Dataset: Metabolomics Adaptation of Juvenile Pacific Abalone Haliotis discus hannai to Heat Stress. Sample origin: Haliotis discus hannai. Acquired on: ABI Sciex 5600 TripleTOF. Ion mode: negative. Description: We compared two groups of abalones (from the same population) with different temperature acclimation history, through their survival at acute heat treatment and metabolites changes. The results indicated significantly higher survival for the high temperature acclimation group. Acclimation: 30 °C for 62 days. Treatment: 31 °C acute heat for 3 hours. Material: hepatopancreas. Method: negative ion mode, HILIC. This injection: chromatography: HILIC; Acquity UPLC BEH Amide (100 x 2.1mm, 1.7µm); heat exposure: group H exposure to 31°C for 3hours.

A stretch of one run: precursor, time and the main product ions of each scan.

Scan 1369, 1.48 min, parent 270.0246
41.9996 [500], 59.9903 [500], 61.9909 [250], 70.0286 [500], 71.0152 [214], 79.9572 [749], 80.9682 [250], 84.0457 [250], 94.9789 [250], 95.9400 [500], 96.9392 [250], 106.9784 [500], 116.0163 [749], 122.9776 [999], 124.0037 [749], 135.9706 [500], 139.9850 [250], 144.0326 [250], 151.9852 [250], 162.0190 [250], 182.0007 [250], 189.0288 [250], 193.9898 [500], 196.9861 [250], 197.9795 [250], 224.1866 [500], 251.9931 [250], 252.1738 [250]

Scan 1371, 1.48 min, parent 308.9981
59.0158 [89], 61.9887 [22], 71.0211 [44], 79.9560 [223], 80.9669 [67], 94.9789 [111], 96.9585 [67], 99.0117 [22], 106.9769 [22], 111.0173 [22], 122.9745 [999], 124.0068 [44], 125.0151 [44], 129.0443 [22], 134.0601 [22], 136.0050 [818], 137.0921 [44], 138.0002 [44], 161.0973 [67], 163.0169 [316], 177.1254 [67], 179.1116 [44], 181.1202 [146], 183.1381 [44], 207.0017 [44], 221.1522 [44], 225.1492 [44], 265.0269 [44]

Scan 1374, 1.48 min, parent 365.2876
41.0047 [200], 42.0005 [200], 45.0003 [200], 59.0125 [599], 61.9887 [400], 69.0349 [200], 79.9547 [400], 80.9644 [400], 89.0192 [200], 94.9775 [400], 96.9585 [400], 97.0651 [400], 107.0481 [200], 111.0262 [200], 119.0864 [200], 121.0652 [400], 122.9745 [799], 124.0052 [599], 129.0779 [200], 136.0050 [999], 138.0052 [200], 149.0697 [200], 163.0169 [799], 185.0735 [200], 191.1407 [599], 193.1256 [599], 223.1399 [400], 347.2684 [799]

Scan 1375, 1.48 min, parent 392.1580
41.9978 [333], 59.0125 [666], 61.9865 [333], 79.9510 [333], 80.9644 [666], 99.0131 [333], 111.0054 [333], 122.9683 [999], 124.0021 [333], 136.0050 [666], 151.9974 [333], 163.0205 [999], 164.0124 [333], 165.0038 [333], 177.0169 [333], 178.0187 [333], 179.0307 [666], 202.0138 [333], 206.0122 [333], 216.0369 [333], 219.0465 [333], 226.0315 [333], 228.0049 [333], 236.0209 [333], 236.9978 [333], 246.0345 [666], 274.0151 [333], 334.0641 [333]

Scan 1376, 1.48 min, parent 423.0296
79.9585 [149], 80.9669 [149], 111.0173 [149], 116.9263 [75], 122.9714 [224], 124.0052 [999], 136.0083 [224], 137.0296 [75], 163.0151 [476], 169.0556 [75], 190.0135 [75], 202.0198 [75], 203.0097 [373], 205.0049 [75], 217.0440 [75], 219.0236 [75], 219.9689 [299], 227.1124 [75], 233.0274 [75], 234.0109 [75], 236.9999 [299], 243.0196 [75], 244.9996 [75], 246.0059 [75], 247.0230 [75], 255.2292 [622], 311.1614 [149], 377.0518 [149]

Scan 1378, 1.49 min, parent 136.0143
79.9585 [999], 80.9657 [435]

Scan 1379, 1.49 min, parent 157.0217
41.0002 [39], 41.9987 [158], 47.9984 [34], 55.0180 [39], 57.0333 [34], 59.0147 [999], 60.0164 [79], 61.0167 [79], 65.9982 [34], 68.0008 [34], 69.0361 [34], 70.9086 [34], 72.9874 [34], 76.9772 [34], 78.9576 [39], 79.9560 [428], 80.9619 [197], 81.9359 [34], 82.9695 [39], 84.9914 [34], 93.0373 [39], 93.9695 [34], 95.9345 [39], 96.9668 [39], 99.0579 [34], 107.0452 [34], 138.9345 [39], 141.9940 [79]

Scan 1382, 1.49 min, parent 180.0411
41.9996 [90], 44.0178 [38], 45.9966 [45], 50.0031 [38], 56.0516 [38], 59.0125 [134], 59.9707 [38], 63.9603 [45], 65.9959 [90], 72.0122 [45], 79.9597 [999], 80.9644 [328], 88.0236 [45], 89.0298 [45], 95.9827 [45], 96.9613 [134], 103.0243 [45], 106.9784 [658], 108.0158 [45], 121.0327 [45], 121.9931 [90], 133.9934 [45], 136.0034 [45], 136.9884 [45], 144.0393 [45], 150.0287 [90], 152.0043 [134], 162.0244 [45]

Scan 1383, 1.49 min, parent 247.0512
59.0147 [28], 61.9909 [28], 64.9679 [28], 75.0086 [57], 79.9547 [673], 80.9632 [348], 82.9593 [57], 85.0354 [28], 87.0454 [28], 93.0048 [28], 94.9816 [521], 95.9469 [28], 99.0019 [28], 103.0528 [28], 109.0039 [28], 111.0173 [57], 112.9535 [28], 119.0220 [28], 121.0327 [28], 122.9776 [999], 125.0323 [28], 126.9045 [57], 136.0099 [142], 137.0164 [28], 137.9986 [28], 139.0140 [28], 154.9412 [28], 163.0187 [28]

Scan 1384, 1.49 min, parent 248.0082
41.9969 [118], 58.0299 [39], 59.0147 [39], 61.9898 [79], 75.0074 [39], 79.9547 [458], 80.9644 [299], 82.9644 [39], 94.9775 [79], 95.9882 [39], 98.0256 [39], 99.0061 [79], 100.0394 [39], 108.0172 [39], 119.9729 [79], 122.9730 [157], 124.0115 [157], 126.0038 [39], 126.9061 [39], 136.0034 [999], 137.0115 [39], 140.0748 [39], 141.0245 [39], 163.0115 [118], 169.9796 [39], 171.9771 [39], 176.9964 [79], 184.0006 [715]

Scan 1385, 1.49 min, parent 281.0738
41.9987 [999], 61.9865 [67], 79.9547 [220], 80.9682 [40], 106.9798 [50], 111.0173 [50], 124.0068 [633], 136.0132 [30], 217.0896 [30]

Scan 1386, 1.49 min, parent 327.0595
79.9585 [21], 80.9632 [62], 122.9714 [27], 136.0083 [999], 140.9877 [38], 163.0151 [711]

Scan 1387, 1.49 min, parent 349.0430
61.9887 [34], 79.9572 [34], 80.9619 [84], 83.0515 [34], 95.0488 [34], 111.0839 [34], 113.0984 [34], 122.9776 [67], 124.0099 [51], 126.0022 [34], 135.0790 [34], 136.0066 [999], 149.0955 [34], 155.0672 [51], 161.1027 [34], 163.0169 [761], 171.0771 [34], 175.1113 [34], 189.1254 [34], 203.1119 [34], 287.1969 [34], 327.1854 [67]

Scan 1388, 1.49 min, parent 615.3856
80.9151 [22], 122.9730 [66], 123.9974 [22], 136.0083 [155], 163.0169 [999], 169.0885 [22], 325.1474 [22], 347.3418 [22], 533.2360 [22], 555.2429 [66], 577.2119 [22], 579.1988 [22], 597.2075 [22], 598.1660 [22]

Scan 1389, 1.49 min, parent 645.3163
84.0070 [38], 111.0202 [999], 122.9761 [25], 136.0083 [25], 163.0205 [51], 483.2268 [51], 489.2633 [51], 533.2620 [170], 544.2117 [25], 553.1884 [25], 555.2429 [25], 558.2238 [25], 559.2370 [38], 585.2073 [25], 603.2325 [25], 607.1910 [25], 609.1838 [25]

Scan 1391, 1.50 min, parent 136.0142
79.9585 [999], 80.9670 [496]

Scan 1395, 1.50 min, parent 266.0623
42.0005 [32], 59.0147 [32], 61.9898 [32], 79.9585 [368], 80.9632 [316], 94.9775 [32], 96.9586 [48], 106.9769 [335], 119.9745 [64], 122.9730 [48], 124.0099 [80], 131.0524 [32], 136.0067 [32], 158.0600 [999], 164.0161 [32], 202.0838 [32], 206.0102 [32], 223.0539 [64], 238.0569 [32]

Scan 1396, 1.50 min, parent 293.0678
41.9987 [36], 59.0136 [108], 61.9887 [108], 78.9164 [36], 79.9573 [72], 80.9644 [72], 82.9618 [36], 96.9613 [144], 106.9842 [72], 111.0262 [72], 121.0296 [36], 122.9746 [144], 124.0052 [36], 125.0057 [36], 135.0284 [108], 136.0067 [72], 137.0099 [36], 138.0002 [108], 140.9794 [36], 149.0543 [36], 149.9891 [36], 158.0617 [108], 163.0187 [72], 177.0918 [144], 191.0572 [72], 220.1461 [733], 221.1523 [999], 236.1030 [477]

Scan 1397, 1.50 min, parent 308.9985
59.0125 [57], 79.9610 [72], 80.9644 [72], 89.0219 [29], 94.9844 [72], 96.9586 [43], 122.9746 [999], 136.0083 [747], 138.0035 [29], 151.1116 [29], 162.1139 [29], 163.0133 [383], 179.1078 [72], 181.1164 [43], 201.0563 [29], 220.1482 [29], 221.1544 [57], 225.1513 [43]

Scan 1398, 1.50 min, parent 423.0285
80.9670 [141], 98.0270 [141], 110.9862 [141], 122.9746 [352], 124.0068 [999], 136.0083 [282], 163.0223 [141], 167.0191 [141], 185.0219 [141], 193.0319 [70], 199.0011 [70], 199.1261 [70], 202.0099 [70], 203.0218 [141], 218.0079 [70], 218.9925 [70], 219.9793 [282], 237.0000 [887], 241.0083 [141], 255.2315 [478], 258.0162 [141], 277.0382 [141], 287.0064 [141], 295.1967 [141], 311.1614 [141], 339.1951 [141], 377.0382 [141], 395.0422 [141]

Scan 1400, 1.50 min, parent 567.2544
79.9535 [165], 122.9746 [658], 126.9093 [165], 136.0050 [165], 140.9828 [165], 161.0599 [165], 163.0187 [494], 237.0000 [165], 255.2315 [329], 269.1218 [329], 333.1325 [165], 334.1233 [165], 359.0385 [165], 361.1987 [165], 380.9861 [165], 399.3245 [165], 403.0681 [165], 405.1558 [329], 421.0588 [329], 427.3192 [494], 434.0649 [165], 471.3061 [494], 477.1849 [494], 495.1966 [494], 505.1974 [494], 523.2206 [494], 537.2058 [494], 549.2063 [999]

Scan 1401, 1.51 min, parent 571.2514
111.0129 [52], 122.9761 [104], 163.0187 [104], 165.0074 [52], 237.0108 [52], 243.0021 [52], 253.0740 [52], 275.2028 [104], 407.1440 [52], 425.2331 [52], 460.2181 [156], 461.1924 [52], 462.1707 [52], 463.2076 [52], 473.2392 [104], 474.2486 [104], 476.2123 [156], 483.2485 [52], 487.2295 [52], 489.2572 [259], 491.2423 [347], 509.2168 [104], 531.1710 [156], 533.2426 [359], 535.2272 [999], 549.1964 [104], 553.2249 [156], 567.1945 [104]

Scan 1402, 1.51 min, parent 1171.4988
122.9746 [24], 176.0144 [24], 219.0174 [24], 282.9711 [24], 318.9563 [24], 329.2605 [24], 337.6827 [24], 355.0051 [24], 396.3841 [24], 427.9847 [24], 461.2347 [24], 476.2276 [28], 481.2118 [24], 489.2634 [28], 491.2361 [57], 509.1851 [85], 531.1904 [28], 533.2556 [28], 535.2338 [142], 541.2195 [28], 553.1621 [28], 571.2346 [28], 571.4026 [28], 583.3935 [28], 585.2177 [999], 585.3468 [28], 585.5441 [28], 586.2073 [28]

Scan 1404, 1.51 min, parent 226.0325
46.9979 [49], 70.0309 [21], 79.9585 [999], 80.9657 [195], 106.9827 [211], 112.0428 [21], 114.0554 [21], 118.0367 [21], 122.9761 [21], 124.0052 [247], 178.0224 [250]

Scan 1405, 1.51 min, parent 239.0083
41.9996 [100], 59.0158 [150], 61.9865 [200], 71.0472 [100], 74.9892 [251], 79.9560 [555], 80.9670 [150], 81.9537 [251], 82.9593 [100], 85.0264 [100], 89.0299 [100], 91.0205 [200], 94.9789 [100], 96.9599 [150], 106.9755 [150], 113.9774 [100], 124.0068 [684], 125.0057 [100], 126.0006 [408], 136.0116 [100], 149.0097 [150], 150.0235 [100], 152.0217 [100], 176.0050 [150], 178.0056 [150], 205.0090 [150], 206.9957 [100], 223.0287 [999]

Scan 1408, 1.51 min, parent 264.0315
42.0005 [126], 61.9898 [252], 79.9560 [987], 80.9682 [999], 82.9670 [126], 86.0049 [126], 94.9789 [126], 96.0102 [126], 100.9212 [126], 106.9813 [126], 108.9966 [252], 116.9294 [126], 119.9745 [378], 122.0382 [126], 122.9730 [252], 124.0084 [732], 136.0067 [252], 149.9926 [252], 152.0355 [126], 155.9768 [126], 163.0151 [126], 164.0287 [126], 175.0127 [126], 178.0524 [252], 192.0121 [126], 204.0383 [126], 220.0189 [126], 231.9624 [126]

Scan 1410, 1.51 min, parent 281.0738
41.9987 [999], 59.0104 [24], 61.9909 [35], 79.9573 [269], 80.9657 [71], 96.9544 [24], 106.9813 [101], 122.9792 [24], 124.0068 [809], 217.1021 [24]

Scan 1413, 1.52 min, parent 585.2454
481.1964 [166], 509.1946 [999], 541.2163 [109]

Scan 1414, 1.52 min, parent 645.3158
111.0203 [460], 481.2025 [185], 489.2727 [25], 509.1946 [999], 533.2426 [84], 541.2163 [123], 585.2075 [44]

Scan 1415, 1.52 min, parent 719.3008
79.9560 [30], 111.0173 [60], 136.0050 [177], 163.0151 [999], 474.2272 [30], 533.2524 [75], 607.1877 [30], 675.2675 [30]

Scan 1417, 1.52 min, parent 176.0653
41.0173 [223], 48.9937 [223], 61.9876 [111], 65.0166 [111], 66.0073 [95], 67.0297 [95], 68.0251 [223], 69.0034 [95], 79.9635 [111], 80.9644 [223], 83.0297 [95], 87.9867 [111], 92.0329 [334], 104.0510 [95], 106.9856 [95], 116.9339 [95], 118.0322 [95], 119.0358 [999], 121.0219 [95], 132.0469 [111], 133.0759 [95], 147.0316 [95], 148.0455 [95], 149.0046 [95]

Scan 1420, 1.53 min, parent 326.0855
61.9876 [153], 79.9585 [153], 80.9657 [229], 88.0434 [76], 94.9789 [76], 96.9613 [76], 106.9798 [76], 119.9806 [76], 121.0327 [76], 121.9885 [76], 122.9714 [229], 124.0052 [999], 128.0358 [76], 136.0116 [76], 150.0356 [76], 163.0241 [153], 164.0143 [76], 183.0031 [76], 184.0121 [382], 198.0171 [76], 202.0778 [76], 218.0888 [76], 266.0392 [76], 282.0782 [76], 299.0652 [153], 308.0237 [76], 308.2432 [76], 309.0999 [153]

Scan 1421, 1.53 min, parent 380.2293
79.9573 [312], 80.9657 [208], 122.9761 [999], 124.0099 [759], 136.0034 [312], 152.9918 [312], 164.0125 [104], 167.1008 [104], 175.0202 [104], 178.0112 [104], 179.1078 [104], 180.1173 [104], 181.1221 [208], 182.1316 [104], 194.0505 [104], 195.1346 [104], 204.0362 [104], 205.0150 [104], 206.0183 [104], 206.1272 [208], 209.0103 [104], 210.1190 [104], 211.1449 [104], 212.1303 [104], 223.1316 [208], 224.1298 [521], 326.1974 [208], 353.1409 [208]

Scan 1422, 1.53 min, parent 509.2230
122.9777 [999], 124.0084 [666], 136.0099 [999], 153.9737 [333], 163.0205 [666], 172.9977 [333], 181.1221 [333], 205.0130 [333], 237.9962 [333], 256.9789 [333], 289.0385 [333], 292.0494 [333], 301.0345 [333], 312.1414 [333], 315.0081 [666], 316.2365 [285], 318.0208 [285], 318.7881 [285], 319.9635 [285], 327.0457 [333], 344.9521 [666], 345.0591 [333], 361.0518 [333], 380.0732 [333], 380.2102 [666], 437.2885 [333], 465.1241 [333], 491.2673 [333]

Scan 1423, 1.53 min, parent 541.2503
61.9876 [143], 111.0217 [143], 119.9714 [143], 122.9714 [285], 136.0001 [143], 163.0187 [999], 226.0188 [285], 240.9952 [143], 281.0501 [143], 295.0639 [122], 299.0555 [122], 301.1321 [122], 319.9635 [122], 327.0686 [122], 329.2503 [122], 340.1767 [122], 344.9521 [122], 355.1190 [122], 359.6646 [122], 366.1808 [122], 375.0652 [122], 377.0600 [143], 454.1935 [143], 481.1995 [285], 482.2142 [143], 497.1938 [143], 500.2851 [143], 509.2168 [285]

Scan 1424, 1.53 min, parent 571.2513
61.9865 [55], 122.9792 [110], 123.9786 [55], 163.0205 [55], 253.0874 [55], 256.1190 [55], 275.2005 [166], 460.2242 [311], 461.2015 [55], 462.2010 [110], 463.1985 [55], 474.2333 [110], 475.2284 [55], 476.2675 [55], 483.2547 [55], 487.2450 [55], 487.7570 [55], 489.2758 [221], 491.2579 [539], 499.1855 [110], 509.2612 [55], 512.1894 [55], 513.1790 [55], 527.2625 [110], 531.1678 [110], 533.2524 [677], 535.2272 [999], 553.2150 [166]

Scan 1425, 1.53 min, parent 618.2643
61.9876 [740], 84.0057 [127], 122.9730 [253], 124.0099 [63], 124.9711 [127], 136.0017 [63], 163.0205 [127], 164.0143 [63], 165.9855 [63], 254.0250 [63], 275.2005 [63], 471.1901 [63], 474.2364 [127], 487.2419 [63], 489.2665 [190], 491.2673 [63], 494.2277 [63], 497.1875 [63], 498.1782 [63], 509.2200 [63], 514.1823 [127], 533.2556 [414], 535.2468 [127], 542.1975 [127], 555.2397 [999], 556.2435 [316], 557.2184 [127], 571.2010 [253]

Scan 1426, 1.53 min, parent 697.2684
79.9585 [140], 80.9644 [140], 91.0567 [140], 94.9789 [140], 122.9761 [699], 124.9742 [120], 136.0083 [280], 140.9828 [906], 159.0243 [140], 163.0187 [999], 172.8998 [120], 182.9290 [120], 236.9957 [140], 308.9962 [140], 489.2696 [140], 490.2555 [140], 533.2556 [559], 534.2458 [280], 535.2500 [280], 536.2161 [120], 555.2364 [559], 556.2236 [140], 585.1973 [140], 607.1773 [140], 618.2389 [140], 621.2266 [280], 661.3318 [140], 697.2781 [280]

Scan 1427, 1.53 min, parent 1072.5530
136.0001 [64], 142.9787 [64], 163.0456 [64], 226.2386 [64], 444.9062 [64], 489.2696 [64], 493.2534 [148], 534.2458 [74], 534.5870 [64], 535.2305 [588], 536.2324 [999], 537.2351 [422], 537.8379 [64], 538.2355 [148], 543.0618 [64], 551.2732 [64], 568.2258 [64], 605.1774 [64], 607.1946 [64], 641.0708 [64], 653.4877 [64], 682.9580 [64], 697.1890 [64], 697.2966 [64], 697.4451 [64], 697.6083 [64], 707.3071 [64], 855.5294 [64]

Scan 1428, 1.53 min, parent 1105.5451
470.6900 [79], 476.2062 [79], 480.9991 [79], 494.2277 [79], 507.8415 [79], 533.2654 [92], 534.2524 [79], 534.6194 [79], 535.2370 [184], 535.5687 [79], 535.8062 [79], 536.2584 [184], 537.2416 [184], 538.2355 [92], 557.2150 [79], 569.2245 [79], 570.2141 [92], 571.2111 [999], 572.1923 [79], 573.2315 [79], 578.6917 [79], 941.2728 [79], 1067.4806 [184], 1069.4880 [92], 1072.4911 [184], 1072.7212 [79], 1102.0261 [79]

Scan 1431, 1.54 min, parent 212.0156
41.9978 [49], 56.9845 [21], 58.0332 [21], 59.0158 [24], 59.9718 [24], 63.9603 [21], 64.9690 [73], 67.0078 [21], 77.0401 [49], 78.9776 [24], 79.9560 [999], 80.9644 [847], 85.0056 [24], 91.0527 [24], 93.9586 [24], 94.9789 [187], 100.0408 [24], 102.0580 [49], 106.9871 [49], 119.0328 [24], 122.9746 [376], 124.0052 [839], 124.9821 [24], 132.0485 [49], 136.0083 [298], 151.9853 [49], 166.0144 [24], 168.0449 [24]

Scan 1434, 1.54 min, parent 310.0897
42.0024 [78], 59.0136 [78], 61.9876 [78], 79.9560 [234], 80.9644 [311], 94.9817 [78], 95.9758 [78], 96.9572 [156], 99.0145 [78], 106.9798 [234], 119.9791 [156], 122.9761 [311], 124.0005 [156], 136.0050 [706], 137.0099 [234], 140.9928 [78], 151.9991 [156], 158.0405 [78], 162.0924 [78], 163.0187 [156], 164.0215 [156], 168.0121 [78], 172.0840 [156], 179.1022 [78], 184.0807 [156], 193.0046 [78], 265.0385 [234], 280.0615 [999]

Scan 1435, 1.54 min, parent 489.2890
59.0136 [107], 63.9907 [92], 79.9573 [215], 80.9606 [92], 95.9524 [92], 100.9946 [107], 112.0175 [107], 116.9279 [92], 119.9760 [92], 122.9777 [322], 124.0005 [107], 136.0083 [322], 152.0026 [107], 161.0474 [107], 163.0187 [429], 275.0513 [107], 280.0638 [215], 311.1763 [107], 323.0174 [92], 336.0784 [92], 364.9770 [107], 387.2878 [107], 389.2040 [107], 445.1581 [215], 461.2256 [107], 471.1444 [107], 474.2455 [999], 487.7570 [107]

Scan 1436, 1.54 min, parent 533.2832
474.2394 [422], 489.2603 [999]

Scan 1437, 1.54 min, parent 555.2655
460.2362 [29], 461.2377 [32], 474.2425 [392], 489.2634 [999], 533.2524 [199]

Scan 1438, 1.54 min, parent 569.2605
112.9520 [25], 116.9279 [51], 122.9761 [51], 123.9786 [25], 159.0651 [25], 163.0169 [51], 236.9870 [25], 259.9136 [25], 311.1540 [25], 382.9498 [25], 445.1730 [25], 447.2539 [25], 448.1876 [25], 460.2302 [25], 474.2333 [157], 481.2025 [51], 483.2115 [51], 489.2634 [613], 498.2064 [25], 507.2273 [51], 511.2293 [51], 513.2140 [51], 515.1833 [25], 525.2122 [25], 533.2524 [999], 537.2383 [25], 551.2072 [25], 555.2397 [388]

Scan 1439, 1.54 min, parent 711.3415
489.2634 [160], 533.2491 [999]

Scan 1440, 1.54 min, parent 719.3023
61.9865 [23], 80.9619 [23], 122.9777 [46], 136.0034 [514], 163.0169 [999], 474.2333 [23], 489.2727 [46], 533.2556 [332], 535.2142 [46], 555.2166 [23], 557.2084 [23], 561.1829 [23], 571.1776 [23], 607.2189 [23], 647.2375 [23], 657.2436 [23], 675.2383 [23], 692.2183 [23], 701.2357 [23], 701.4515 [23], 711.1957 [46]

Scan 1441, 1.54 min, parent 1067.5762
533.2524 [999]

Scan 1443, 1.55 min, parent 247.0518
45.0013 [34], 46.9979 [29], 59.0147 [29], 60.0099 [29], 63.9570 [34], 64.9747 [68], 67.0366 [29], 75.0098 [68], 79.9572 [484], 80.9657 [646], 82.0339 [34], 82.9644 [101], 94.9789 [436], 96.0460 [34], 98.0687 [29], 106.9740 [34], 111.0276 [34], 119.0235 [34], 122.9777 [999], 124.0084 [34], 136.0099 [135], 139.0372 [68], 147.0452 [34], 149.0217 [34], 163.0151 [34], 165.0724 [68], 184.9913 [34], 202.0218 [68]

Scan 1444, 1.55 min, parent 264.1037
61.9898 [256], 79.9572 [639], 80.9644 [639], 81.9499 [128], 82.9593 [256], 88.0039 [110], 89.0245 [110], 94.9789 [256], 96.0089 [110], 97.0028 [110], 98.0576 [110], 99.0075 [128], 100.0380 [110], 106.9842 [256], 119.9760 [639], 121.9901 [256], 122.9761 [384], 124.0084 [999], 136.0099 [384], 141.0161 [110], 156.0189 [128], 163.0097 [128], 175.0666 [128], 176.0125 [128], 178.0449 [256], 184.0120 [128], 205.0029 [256], 222.0015 [128]
